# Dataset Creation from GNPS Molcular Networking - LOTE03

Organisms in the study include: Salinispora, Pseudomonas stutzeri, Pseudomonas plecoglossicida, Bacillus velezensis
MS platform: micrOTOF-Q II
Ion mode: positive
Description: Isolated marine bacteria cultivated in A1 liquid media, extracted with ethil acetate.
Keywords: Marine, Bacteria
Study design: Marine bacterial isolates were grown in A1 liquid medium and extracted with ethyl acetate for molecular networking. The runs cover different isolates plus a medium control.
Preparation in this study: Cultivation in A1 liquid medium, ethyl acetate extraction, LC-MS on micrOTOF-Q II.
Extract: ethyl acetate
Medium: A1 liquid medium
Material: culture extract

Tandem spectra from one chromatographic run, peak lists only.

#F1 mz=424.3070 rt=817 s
105.0661 / 6; 107.0820 / 5; 119.0813 / 6; 133.0973 / 3; 271.1662 / 3; 317.2273 / 4; 335.2373 / 30; 336.2394 / 8; 343.2633 / 4; 351.2309 / 3; 353.2474 / 94; 354.2504 / 19; 355.2592 / 8; 371.2583 / 100; 372.2616 / 23; 373.2645 / 5; 389.2667 / 6; 424.3042 / 11

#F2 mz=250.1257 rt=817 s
107.0331 / 58; 108.0385 / 13; 109.0477 / 28; 119.0333 / 4; 125.0035 / 4; 134.0444 / 100; 135.0476 / 10; 137.0455 / 2; 140.0237 / 3; 149.9977 / 17; 152.0616 / 2; 165.0212 / 5; 182.0550 / 48; 183.0547 / 5; 184.0442 / 2; 194.0550 / 3

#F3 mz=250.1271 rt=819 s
92.0176 / 3; 107.0323 / 66; 108.0381 / 13; 109.0492 / 31; 119.0337 / 5; 121.0494 / 2; 125.0035 / 6; 134.0446 / 100; 135.0459 / 9; 137.0432 / 2; 150.0000 / 15; 152.0547 / 3; 165.0253 / 4; 167.0282 / 2; 182.0540 / 27; 183.0558 / 3; 194.0511 / 2

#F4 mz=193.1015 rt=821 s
91.0376 / 30; 92.0464 / 20; 95.0445 / 38; 96.9772 / 30; 97.9948 / 22; 102.0452 / 38; 103.0447 / 62; 105.0660 / 100; 106.0585 / 24; 107.0570 / 28; 115.0562 / 25; 118.0723 / 38; 119.0414 / 23; 120.0618 / 30; 131.0549 / 23; 131.1697 / 5; 132.1463 / 19; 153.0445 / 20

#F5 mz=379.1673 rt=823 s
91.0464 / 20; 92.0549 / 8; 103.0452 / 8; 105.0621 / 5; 107.0829 / 5; 118.0588 / 4; 120.0751 / 31; 257.0979 / 4; 261.1219 / 100; 262.1256 / 12; 263.1059 / 5; 297.1593 / 4; 309.0859 / 9; 324.1819 / 4; 331.1512 / 6; 332.1434 / 4; 365.0877 / 5; 377.2093 / 8

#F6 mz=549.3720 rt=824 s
105.0691 / 2; 119.0764 / 1; 144.0787 / 7; 150.0793 / 1; 299.1946 / 1; 301.2148 / 3; 331.1747 / 1; 353.2501 / 2; 369.0946 / 1; 370.2693 / 1; 371.2588 / 1; 382.2734 / 1; 400.2698 / 1; 499.1859 / 1; 531.3567 / 1; 546.3192 / 1; 547.2556 / 2; 549.3672 / 100

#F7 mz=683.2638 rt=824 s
265.1526 / 6; 282.1839 / 14; 283.1745 / 6; 393.2123 / 11; 418.1984 / 100; 419.2027 / 21; 420.1881 / 6; 448.2241 / 9; 529.2321 / 61; 530.2322 / 24; 547.2375 / 49; 548.2469 / 16; 549.2728 / 5; 637.2503 / 17; 638.2565 / 8; 639.2559 / 5; 681.1807 / 26; 683.2563 / 53

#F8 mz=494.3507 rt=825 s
104.0679 / 33; 105.0654 / 3; 119.0763 / 3; 276.0902 / 2; 294.0678 / 2; 305.0858 / 3; 321.1234 / 2; 352.2257 / 2; 413.1752 / 2; 442.2992 / 2; 443.2844 / 2; 458.2848 / 4; 460.3018 / 3; 476.3328 / 8; 477.2048 / 3; 492.1298 / 2; 492.2262 / 3; 494.3448 / 100

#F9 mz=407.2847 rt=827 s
105.0660 / 9; 107.0801 / 7; 119.0834 / 6; 142.0674 / 5; 317.2215 / 5; 325.1357 / 4; 325.2595 / 5; 335.2383 / 26; 336.2425 / 7; 343.2524 / 5; 353.2451 / 100; 354.2498 / 19; 355.2502 / 6; 371.2576 / 93; 372.2571 / 22; 373.2517 / 6; 389.2673 / 30; 390.2593 / 6

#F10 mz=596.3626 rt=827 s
95.0816 / 25; 121.0654 / 62; 301.1198 / 25; 309.1112 / 30; 317.2328 / 23; 340.0998 / 23; 353.2450 / 36; 354.1113 / 25; 371.2626 / 33; 373.0995 / 22; 389.2682 / 91; 407.2799 / 41; 560.2927 / 23; 561.2492 / 27; 578.3127 / 39; 579.3405 / 100; 580.3279 / 51; 594.3610 / 27

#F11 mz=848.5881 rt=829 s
336.2349 / 14; 353.2517 / 63; 354.2559 / 40; 371.2594 / 69; 372.2604 / 31; 373.2632 / 13; 389.2687 / 20; 390.2630 / 14; 407.2809 / 27; 408.2824 / 22; 425.2941 / 15; 441.2998 / 24; 442.3152 / 94; 443.3143 / 75; 444.1622 / 15; 444.3013 / 17; 445.2513 / 100; 446.2488 / 21

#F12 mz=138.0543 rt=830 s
55.9012 / 5; 63.9906 / 12; 92.0415 / 81; 96.0602 / 23; 120.0389 / 100; 121.0498 / 24

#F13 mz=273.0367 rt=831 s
89.0302 / 8; 90.0363 / 3; 91.0496 / 5; 104.0377 / 2; 105.0626 / 6; 109.0684 / 4; 111.0465 / 5; 111.9837 / 23; 116.0460 / 100; 117.0527 / 9; 120.0332 / 3; 121.0381 / 5; 129.9947 / 32; 134.0617 / 4; 144.0452 / 62; 145.0389 / 9; 255.0353 / 2; 271.1366 / 3

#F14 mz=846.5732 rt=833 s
352.2367 / 14; 353.2589 / 12; 369.2395 / 70; 370.2428 / 53; 371.2695 / 31; 372.2473 / 15; 387.2593 / 22; 388.2573 / 19; 389.2750 / 16; 405.2548 / 17; 423.2687 / 44; 424.2722 / 50; 425.2605 / 23; 427.1601 / 18; 440.3028 / 100; 441.3005 / 90; 442.3182 / 69; 443.3197 / 24

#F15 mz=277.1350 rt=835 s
91.0443 / 100; 92.0368 / 46; 96.0307 / 76; 97.0596 / 38; 105.0403 / 82; 106.0744 / 48; 108.0940 / 51; 115.0511 / 79; 116.0470 / 49; 144.0314 / 52; 258.7907 / 41; 259.1152 / 62; 261.0344 / 48; 261.1059 / 49; 263.0932 / 76; 271.2686 / 76; 275.1039 / 37; 275.2550 / 44

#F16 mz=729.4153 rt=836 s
277.1323 / 11; 285.1758 / 3; 305.1254 / 4; 307.1529 / 15; 308.1566 / 4; 322.0774 / 4; 323.1382 / 100; 324.1420 / 24; 337.1034 / 3; 387.2488 / 5; 388.2709 / 3; 400.1734 / 3; 404.2379 / 4; 443.1692 / 4; 445.2493 / 13; 446.2587 / 6; 709.2515 / 3; 727.3141 / 3

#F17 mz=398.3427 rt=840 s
98.0908 / 15; 99.0938 / 1; 107.0829 / 1; 126.1234 / 1; 396.3257 / 1; 398.3427 / 100

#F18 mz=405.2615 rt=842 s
105.0664 / 17; 271.1891 / 9; 305.2212 / 17; 321.2102 / 9; 323.2407 / 28; 333.2208 / 10; 334.2174 / 8; 341.2408 / 9; 351.2290 / 100; 352.2287 / 12; 353.2415 / 15; 369.2440 / 76; 370.2360 / 18; 371.2414 / 10; 385.2709 / 14; 386.2478 / 7; 387.2588 / 33; 388.2256 / 8

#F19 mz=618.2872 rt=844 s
131.0458 / 1; 257.0994 / 1; 268.1378 / 3; 277.1246 / 1; 290.0943 / 1; 303.1223 / 2; 307.1639 / 1; 310.0813 / 1; 322.0919 / 1; 349.1095 / 1; 350.1129 / 1; 353.2229 / 2; 405.2610 / 1; 446.1923 / 1; 600.2802 / 2; 601.2782 / 2; 616.3375 / 1; 618.2863 / 100

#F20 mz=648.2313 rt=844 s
98.0828 / 2; 136.0339 / 2; 137.0211 / 2; 275.1125 / 4; 276.1145 / 2; 321.1244 / 2; 353.2235 / 3; 381.1738 / 2; 392.1895 / 2; 405.2537 / 2; 437.2497 / 3; 510.1868 / 2; 615.3141 / 2; 630.2025 / 3; 633.3754 / 2; 645.3015 / 3; 646.2537 / 9; 648.2291 / 100

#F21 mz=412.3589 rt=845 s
112.1084 / 6; 146.0580 / 2; 268.0982 / 2; 273.1318 / 1; 274.1045 / 4; 283.1082 / 2; 285.1038 / 1; 310.0923 / 2; 349.1848 / 3; 368.1466 / 3; 369.1285 / 1; 377.2058 / 2; 378.2120 / 2; 394.2556 / 2; 397.3289 / 2; 410.1661 / 3; 410.3031 / 2; 412.3538 / 100

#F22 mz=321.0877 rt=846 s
247.0844 / 9; 257.0912 / 2; 275.0772 / 6; 288.0328 / 4; 294.2274 / 2; 303.0771 / 100; 304.0815 / 29; 321.0862 / 66

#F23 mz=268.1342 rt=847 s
91.0495 / 12; 92.0504 / 2; 93.0621 / 3; 102.0442 / 8; 103.0509 / 100; 104.0518 / 14; 110.0553 / 2; 121.0644 / 19; 127.0721 / 2; 129.0779 / 2; 131.0457 / 12; 137.0627 / 3; 180.0894 / 2

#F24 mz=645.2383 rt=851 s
273.1358 / 1; 284.1086 / 2; 285.1067 / 2; 302.1308 / 1; 303.1212 / 2; 316.1487 / 2; 338.0858 / 1; 355.1860 / 1; 356.1767 / 2; 373.2038 / 3; 421.1238 / 2; 438.1445 / 1; 491.2067 / 2; 492.1997 / 2; 508.2200 / 2; 509.2198 / 11; 510.2252 / 3; 645.2381 / 100

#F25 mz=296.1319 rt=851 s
91.0508 / 4; 94.0588 / 5; 103.0508 / 21; 105.0704 / 4; 115.0475 / 4; 116.0566 / 4; 118.0787 / 4; 121.0738 / 25; 122.0551 / 6; 128.0529 / 5; 129.0701 / 5; 130.0625 / 100; 131.0583 / 4; 139.0837 / 6; 277.2111 / 5; 279.1247 / 4; 280.0739 / 4; 296.1288 / 42

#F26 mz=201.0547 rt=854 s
102.0442 / 55; 103.0464 / 100; 104.0649 / 24; 105.0625 / 9; 107.0450 / 9; 114.0361 / 16; 115.0479 / 59; 116.0453 / 26; 117.0603 / 10; 119.0792 / 10; 126.0381 / 10; 128.0920 / 9; 130.0645 / 55; 133.0485 / 8; 147.0201 / 11; 151.0358 / 9; 155.0652 / 11; 201.0520 / 19

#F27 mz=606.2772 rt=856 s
272.1056 / 44; 308.1555 / 46; 314.0951 / 44; 330.1465 / 85; 335.1592 / 48; 345.1466 / 74; 373.2668 / 53; 380.3232 / 55; 405.2568 / 100; 406.2596 / 62; 413.3095 / 52; 416.1899 / 49; 434.2033 / 62; 517.2595 / 52; 588.2167 / 60; 589.3488 / 60; 604.2286 / 73; 604.3580 / 87

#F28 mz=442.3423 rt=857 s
105.0719 / 22; 117.0882 / 64; 275.1696 / 17; 286.1953 / 21; 291.1816 / 17; 303.1311 / 24; 306.1039 / 17; 308.1337 / 21; 309.2289 / 34; 367.2508 / 30; 369.2359 / 24; 384.1498 / 50; 385.1433 / 23; 396.1787 / 30; 408.2643 / 24; 425.3057 / 100; 426.2780 / 19; 440.2051 / 25

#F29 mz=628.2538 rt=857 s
255.0728 / 4; 281.1084 / 5; 299.1106 / 5; 311.1176 / 3; 337.1277 / 3; 342.1557 / 3; 348.1449 / 3; 352.1533 / 7; 375.1259 / 3; 405.2564 / 5; 423.1632 / 3; 454.2142 / 3; 492.1819 / 4; 595.3510 / 3; 610.3051 / 4; 625.2381 / 4; 626.3459 / 6; 628.2580 / 100

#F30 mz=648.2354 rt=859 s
98.0871 / 2; 112.1086 / 2; 137.0245 / 3; 277.1161 / 3; 297.0729 / 2; 312.0993 / 2; 313.0718 / 2; 315.0819 / 2; 340.0887 / 2; 341.0731 / 7; 342.0829 / 3; 405.2535 / 6; 509.2202 / 2; 630.2111 / 3; 644.9414 / 2; 645.2347 / 12; 646.2385 / 19; 648.2297 / 100

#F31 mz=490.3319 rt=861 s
348.2285 / 1; 356.2345 / 1; 374.2475 / 2; 375.2466 / 1; 472.3203 / 11; 473.3236 / 3; 474.3213 / 1; 488.2867 / 2; 490.3303 / 100

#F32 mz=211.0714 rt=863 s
95.0678 / 14; 97.0611 / 26; 98.0545 / 100; 105.0647 / 27; 106.0666 / 14; 107.1025 / 10; 109.0038 / 13; 109.0676 / 12; 113.0286 / 14; 114.0952 / 18; 115.0578 / 65; 116.0460 / 18; 117.0574 / 13; 122.0588 / 13; 126.0807 / 14; 137.0172 / 10; 141.0506 / 15; 166.0623 / 15

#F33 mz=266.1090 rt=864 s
94.0348 / 50; 95.0227 / 51; 95.9684 / 43; 104.0678 / 39; 105.0305 / 50; 107.0225 / 38; 108.0179 / 100; 109.0971 / 46; 123.0195 / 31; 125.0387 / 49; 126.0384 / 37; 128.0524 / 39; 130.0668 / 57; 135.1271 / 43; 150.0655 / 46; 151.0620 / 33; 250.0266 / 31; 264.1189 / 58

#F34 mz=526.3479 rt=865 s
305.1295 / 3; 319.2517 / 3; 320.2375 / 4; 337.2520 / 20; 338.2579 / 4; 412.2812 / 100; 413.2870 / 28; 414.2955 / 4; 430.2939 / 30; 431.2917 / 6; 448.3018 / 22; 449.3246 / 4; 473.3197 / 4; 491.3173 / 5; 507.2242 / 3; 509.3161 / 8; 511.2008 / 3; 524.2703 / 3

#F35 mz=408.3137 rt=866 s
105.0696 / 8; 145.1036 / 4; 303.1500 / 4; 319.2438 / 11; 335.2346 / 12; 337.2524 / 50; 338.2578 / 9; 339.2263 / 5; 345.2349 / 4; 352.2502 / 4; 353.2361 / 21; 354.2782 / 100; 355.2811 / 32; 370.2483 / 3; 371.2780 / 10; 372.2838 / 20; 389.2613 / 5; 406.2271 / 8

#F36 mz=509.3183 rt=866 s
119.0788 / 8; 297.1017 / 8; 317.1212 / 9; 319.2227 / 8; 336.1351 / 8; 337.2538 / 36; 338.2738 / 8; 355.2578 / 22; 356.2821 / 16; 373.2873 / 11; 374.2395 / 9; 387.2447 / 9; 412.2835 / 100; 413.2926 / 26; 430.2994 / 16; 430.4366 / 8; 448.3089 / 9; 507.2092 / 14

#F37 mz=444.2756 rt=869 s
93.0592 / 10; 271.1121 / 18; 286.1872 / 9; 315.2068 / 10; 333.2241 / 69; 334.2203 / 19; 351.2350 / 35; 352.2440 / 11; 383.1376 / 12; 384.1418 / 25; 385.1456 / 13; 398.2880 / 15; 399.1700 / 9; 408.2619 / 13; 425.3148 / 12; 426.2666 / 100; 427.2741 / 33; 442.2637 / 20

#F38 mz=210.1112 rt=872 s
91.0562 / 5; 98.0580 / 6; 102.0605 / 5; 103.0519 / 12; 106.0501 / 5; 107.0848 / 5; 109.1040 / 5; 115.0530 / 100; 116.0552 / 14; 117.0540 / 29; 118.0538 / 6; 119.0378 / 9; 121.9950 / 6; 129.0402 / 6; 130.0609 / 7; 141.0566 / 8; 191.1069 / 5; 210.1143 / 5

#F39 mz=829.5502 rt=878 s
339.2343 / 43; 349.2122 / 47; 351.2282 / 39; 353.2429 / 26; 367.2245 / 68; 368.2289 / 52; 369.2424 / 100; 373.2723 / 39; 385.2337 / 42; 386.2438 / 31; 387.2531 / 48; 403.2401 / 22; 405.2614 / 92; 407.2463 / 32; 421.2603 / 79; 422.2640 / 60; 423.2734 / 54; 424.2938 / 46

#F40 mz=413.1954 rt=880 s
98.0872 / 2; 103.0518 / 8; 130.0637 / 100; 131.0674 / 8; 144.0738 / 3; 268.1483 / 2; 296.1388 / 65; 297.1411 / 10; 411.2960 / 5; 413.1914 / 3

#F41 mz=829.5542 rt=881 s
339.2295 / 16; 349.2094 / 21; 350.2094 / 17; 351.2278 / 21; 353.2480 / 17; 367.2357 / 37; 368.2257 / 19; 369.2375 / 46; 371.2570 / 14; 373.2826 / 24; 385.2339 / 27; 387.2598 / 19; 405.2643 / 40; 421.2635 / 34; 422.2851 / 100; 423.2814 / 41; 424.2747 / 17; 426.3166 / 20

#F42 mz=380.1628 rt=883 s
115.0516 / 68; 118.0534 / 9; 130.0629 / 25; 132.0734 / 12; 142.0636 / 100; 143.0633 / 30; 144.0857 / 14; 160.0732 / 13; 188.0772 / 17; 257.1016 / 9; 269.1092 / 9; 283.0648 / 9; 317.1241 / 22; 318.1258 / 12; 322.1259 / 12; 364.2137 / 11; 378.1709 / 15; 378.2502 / 14

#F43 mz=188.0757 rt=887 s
77.0336 / 3; 92.0470 / 3; 94.0640 / 3; 100.0290 / 4; 101.1026 / 4; 102.0452 / 11; 103.0488 / 100; 109.0973 / 9; 114.0463 / 2; 115.0441 / 10; 116.0377 / 3; 117.0572 / 7; 128.0554 / 9; 130.0614 / 93; 141.0536 / 5; 143.0962 / 3; 160.0753 / 3; 174.0773 / 4

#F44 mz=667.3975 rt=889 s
107.0731 / 2; 147.0916 / 8; 261.1089 / 2; 262.1174 / 2; 283.1371 / 2; 307.1013 / 2; 338.1395 / 2; 369.2093 / 2; 409.2862 / 2; 410.2984 / 2; 412.1353 / 2; 501.2408 / 4; 631.2789 / 2; 632.2346 / 2; 648.2767 / 2; 651.3514 / 2; 665.2719 / 2; 667.3920 / 100

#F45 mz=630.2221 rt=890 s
265.9982 / 7; 267.0191 / 4; 268.0183 / 3; 273.1141 / 3; 283.0236 / 4; 284.1815 / 4; 306.1198 / 3; 323.0585 / 8; 336.1063 / 6; 337.0818 / 3; 351.1958 / 3; 354.1222 / 3; 411.1569 / 13; 457.1725 / 3; 496.1608 / 4; 627.3299 / 4; 628.3748 / 12; 630.2185 / 100

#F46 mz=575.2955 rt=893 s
277.0741 / 2; 291.1084 / 1; 311.1656 / 1; 356.2115 / 2; 375.1236 / 2; 402.1590 / 1; 436.2454 / 2; 454.2719 / 5; 455.2791 / 2; 472.2841 / 12; 473.2820 / 5; 483.2925 / 1; 490.2918 / 20; 491.2992 / 5; 492.2928 / 1; 572.2846 / 3; 573.2989 / 5; 575.2925 / 100

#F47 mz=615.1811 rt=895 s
120.0442 / 3; 307.1252 / 2; 353.2526 / 3; 371.2571 / 2; 374.1710 / 3; 496.1531 / 4; 497.1463 / 41; 498.1428 / 14; 500.1681 / 2; 511.1773 / 3; 542.1476 / 4; 555.1536 / 4; 556.1654 / 33; 557.1627 / 9; 580.3353 / 5; 598.3367 / 4; 613.2758 / 5; 615.1837 / 100

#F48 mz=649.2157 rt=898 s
277.1180 / 3; 285.0102 / 2; 303.0146 / 7; 304.0186 / 3; 314.0618 / 3; 352.2238 / 2; 353.2474 / 4; 356.0749 / 2; 357.0704 / 2; 366.2117 / 2; 371.2426 / 3; 385.1406 / 2; 412.1401 / 2; 414.1629 / 2; 440.1445 / 2; 631.2167 / 4; 647.2586 / 4; 649.2133 / 100

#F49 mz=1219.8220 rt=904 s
271.1707 / 4; 335.2372 / 14; 336.2432 / 3; 353.2474 / 69; 354.2505 / 18; 355.2509 / 3; 371.2576 / 39; 372.2573 / 11; 389.2671 / 59; 390.2700 / 17; 391.2805 / 2; 813.5504 / 100; 814.5516 / 56; 815.5544 / 16; 816.5577 / 3

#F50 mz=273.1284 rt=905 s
92.0460 / 32; 101.0142 / 55; 103.0508 / 12; 105.0870 / 24; 105.9062 / 10; 111.0395 / 36; 113.0582 / 32; 115.0544 / 40; 116.0533 / 13; 127.9061 / 32; 128.0695 / 38; 130.0631 / 83; 150.0433 / 22; 175.1113 / 14; 182.0761 / 15; 187.8039 / 25; 255.1059 / 100; 257.1322 / 20

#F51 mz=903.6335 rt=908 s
337.2444 / 34; 338.2696 / 25; 426.2902 / 67; 427.3044 / 59; 429.3013 / 36; 445.2897 / 28; 480.3267 / 56; 481.3320 / 100; 482.3205 / 47; 483.3212 / 38; 497.3548 / 22; 498.3703 / 31; 499.2169 / 30; 500.3217 / 54; 501.1761 / 31; 501.3220 / 23; 502.2943 / 81; 574.3245 / 23

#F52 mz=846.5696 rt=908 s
352.2237 / 13; 369.2533 / 11; 387.2477 / 20; 388.2490 / 18; 389.2638 / 15; 405.2672 / 14; 406.2719 / 16; 423.2791 / 30; 424.2802 / 34; 425.2979 / 20; 440.2894 / 32; 441.3007 / 29; 442.1313 / 12; 442.3044 / 11; 443.2172 / 100; 444.2327 / 20; 445.2511 / 27; 446.2214 / 12

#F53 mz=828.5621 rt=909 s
351.2296 / 15; 352.2358 / 12; 353.2451 / 17; 354.2491 / 6; 369.2419 / 37; 370.2449 / 25; 371.2525 / 16; 372.2548 / 5; 387.2506 / 9; 388.2551 / 7; 389.2641 / 10; 407.2783 / 22; 408.2824 / 8; 422.2888 / 100; 423.2931 / 79; 424.2994 / 43; 425.3017 / 13; 427.2444 / 37

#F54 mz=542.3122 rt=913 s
120.0414 / 100; 121.0464 / 5; 138.0534 / 16; 351.2307 / 3; 369.2409 / 11; 370.2461 / 4; 387.2522 / 4

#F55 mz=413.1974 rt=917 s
98.0865 / 4; 99.0989 / 2; 103.0502 / 9; 130.0638 / 100; 131.0642 / 10; 281.0891 / 3; 284.1365 / 35; 285.1435 / 6; 296.1379 / 17; 297.1349 / 5; 345.2168 / 2; 365.1383 / 7; 366.1459 / 4; 367.1559 / 2; 394.1722 / 2; 411.3083 / 46

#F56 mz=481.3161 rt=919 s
105.0715 / 5; 119.0831 / 5; 301.2148 / 13; 311.1993 / 4; 313.2136 / 4; 317.2288 / 4; 335.2360 / 21; 336.2415 / 4; 353.2467 / 100; 354.2488 / 26; 355.2581 / 6; 371.2572 / 20; 372.2580 / 5; 427.2884 / 7; 429.2997 / 8; 445.2921 / 60; 446.2956 / 15; 447.3029 / 6

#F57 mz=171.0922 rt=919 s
89.0309 / 7; 91.0454 / 15; 93.0337 / 15; 95.0584 / 10; 98.9953 / 11; 101.0291 / 12; 102.0440 / 21; 103.0482 / 100; 104.0566 / 48; 105.0270 / 14; 112.0215 / 24; 114.9778 / 7; 115.0701 / 13; 116.0452 / 14; 117.0641 / 22; 126.0339 / 8; 130.0625 / 21; 144.0766 / 18

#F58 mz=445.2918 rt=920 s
91.0448 / 16; 95.0759 / 22; 105.0648 / 22; 107.0771 / 21; 299.1442 / 17; 301.2135 / 38; 336.2241 / 17; 353.2475 / 100; 354.2464 / 28; 369.2337 / 38; 371.2508 / 20; 403.2624 / 17; 409.2470 / 36; 425.2323 / 16; 426.2038 / 18; 427.2214 / 31; 429.2536 / 24; 443.2177 / 31

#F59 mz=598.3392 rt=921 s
146.0654 / 3; 311.2015 / 2; 335.2350 / 9; 336.2312 / 3; 353.2447 / 26; 354.2445 / 10; 371.2579 / 100; 372.2593 / 25; 373.2646 / 6; 389.2613 / 3; 544.3018 / 3; 562.3102 / 8; 563.3242 / 4; 580.3240 / 33; 581.3279 / 13

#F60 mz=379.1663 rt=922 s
91.0446 / 16; 95.0447 / 5; 103.0508 / 29; 109.0536 / 3; 120.0772 / 100; 121.0841 / 11; 130.0619 / 6; 151.0425 / 3; 261.1285 / 7; 262.1408 / 3; 272.0853 / 3; 309.2110 / 3; 313.1478 / 4; 337.1525 / 3; 345.1720 / 3; 351.1676 / 5; 377.1854 / 3; 379.1682 / 54

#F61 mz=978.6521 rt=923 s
353.2514 / 48; 429.3017 / 99; 430.2919 / 23; 445.2982 / 73; 446.3062 / 38; 447.2979 / 69; 448.3094 / 33; 481.3119 / 92; 482.3192 / 62; 483.3246 / 65; 498.3373 / 32; 499.3298 / 24; 500.3539 / 100; 501.3532 / 30; 575.2823 / 55; 651.3275 / 59; 652.3543 / 30; 655.2527 / 21

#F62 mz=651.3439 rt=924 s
523.2194 / 1; 535.2479 / 1; 596.2634 / 1; 633.3318 / 1; 649.2092 / 1; 651.3405 / 100

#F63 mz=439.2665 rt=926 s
105.0752 / 17; 266.1199 / 23; 297.1726 / 28; 335.2583 / 19; 339.2292 / 19; 342.0688 / 27; 357.2459 / 22; 367.2155 / 17; 369.2722 / 18; 378.1205 / 19; 385.2376 / 58; 386.2442 / 23; 387.2658 / 16; 389.0450 / 16; 389.2653 / 17; 403.2511 / 100; 423.2289 / 21; 437.2162 / 20

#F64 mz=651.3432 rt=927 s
535.2501 / 1; 633.3268 / 1; 651.3411 / 100

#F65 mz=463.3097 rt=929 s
117.0662 / 11; 301.2043 / 11; 335.2403 / 25; 345.1299 / 13; 351.2090 / 10; 353.2477 / 100; 354.2539 / 27; 369.2360 / 23; 371.2549 / 13; 415.1627 / 10; 425.2388 / 11; 430.2896 / 25; 431.2905 / 21; 443.3644 / 10; 444.1877 / 10; 445.2878 / 60; 448.3038 / 13; 461.3190 / 22

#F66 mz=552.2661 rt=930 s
155.0676 / 7; 259.1200 / 14; 260.1226 / 10; 277.1251 / 24; 327.1395 / 11; 345.1500 / 100; 346.1614 / 23; 357.2262 / 6; 363.1669 / 58; 364.1605 / 13; 383.2081 / 7; 431.1844 / 43; 432.1800 / 12; 449.2166 / 27; 517.2357 / 9; 535.2230 / 10; 550.2354 / 12; 552.2604 / 18

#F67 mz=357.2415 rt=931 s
91.0470 / 11; 105.0606 / 8; 261.1773 / 5; 275.1824 / 6; 281.1154 / 7; 303.2140 / 8; 305.1905 / 7; 310.1397 / 12; 321.2226 / 14; 322.2237 / 10; 323.1828 / 6; 339.2333 / 28; 340.2364 / 10; 341.1308 / 8; 341.2440 / 33; 342.2554 / 6; 355.1843 / 6; 357.2409 / 100

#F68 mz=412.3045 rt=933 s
105.0602 / 7; 107.0812 / 4; 119.0809 / 4; 121.0993 / 3; 305.2328 / 5; 323.2326 / 4; 339.2321 / 9; 340.2393 / 4; 341.2451 / 100; 342.2532 / 27; 357.2359 / 29; 358.2386 / 17; 359.2555 / 69; 360.2589 / 11; 361.2605 / 4; 377.2444 / 4; 398.1326 / 4; 410.2984 / 4

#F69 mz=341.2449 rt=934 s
91.0491 / 27; 105.0648 / 34; 117.0699 / 26; 131.0686 / 20; 269.1214 / 34; 276.0909 / 22; 277.1024 / 29; 280.0995 / 27; 282.1206 / 23; 293.0910 / 31; 293.1759 / 34; 294.0772 / 28; 321.1372 / 19; 322.1036 / 26; 323.1957 / 30; 325.1814 / 19; 326.1938 / 19; 341.2403 / 100

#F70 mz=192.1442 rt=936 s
91.0461 / 30; 92.0491 / 7; 100.0753 / 9; 101.0863 / 3; 102.0905 / 5; 103.0470 / 2; 103.9777 / 2; 104.9796 / 2; 105.0321 / 5; 106.0495 / 4; 115.0822 / 5; 118.0406 / 3; 119.0448 / 100; 120.0494 / 11; 121.0827 / 3; 130.0645 / 10; 153.0143 / 3; 192.1407 / 3

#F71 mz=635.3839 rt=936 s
303.1576 / 3; 307.1057 / 3; 308.1765 / 3; 323.1766 / 10; 353.2460 / 6; 366.1172 / 3; 371.2505 / 5; 384.1310 / 4; 387.1318 / 3; 394.1380 / 3; 415.0807 / 3; 426.1655 / 3; 440.1828 / 3; 488.1786 / 3; 603.3389 / 4; 617.4194 / 4; 633.3117 / 5; 635.3794 / 100

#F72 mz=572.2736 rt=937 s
95.0750 / 6; 262.0793 / 9; 276.0756 / 17; 293.1339 / 6; 309.0805 / 7; 326.1988 / 10; 335.2232 / 8; 337.2438 / 13; 341.1059 / 9; 369.2723 / 6; 370.1505 / 8; 371.2484 / 7; 393.1422 / 6; 519.3065 / 8; 537.3457 / 8; 554.2951 / 6; 570.2457 / 11; 572.2789 / 100

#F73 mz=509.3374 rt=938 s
105.0635 / 21; 106.0823 / 33; 316.1412 / 26; 320.1935 / 21; 353.2508 / 27; 369.2402 / 21; 413.2587 / 26; 416.3109 / 35; 455.2641 / 33; 472.3172 / 96; 473.3056 / 25; 475.2733 / 28; 476.2839 / 26; 490.3288 / 77; 491.3411 / 24; 493.1908 / 51; 507.2173 / 40; 507.3600 / 100

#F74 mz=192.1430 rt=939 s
91.0471 / 40; 92.0556 / 4; 100.0778 / 9; 101.0769 / 2; 103.0585 / 3; 105.0547 / 5; 109.0624 / 2; 117.0646 / 2; 119.0447 / 100; 120.0499 / 11; 145.0623 / 3; 147.0569 / 2
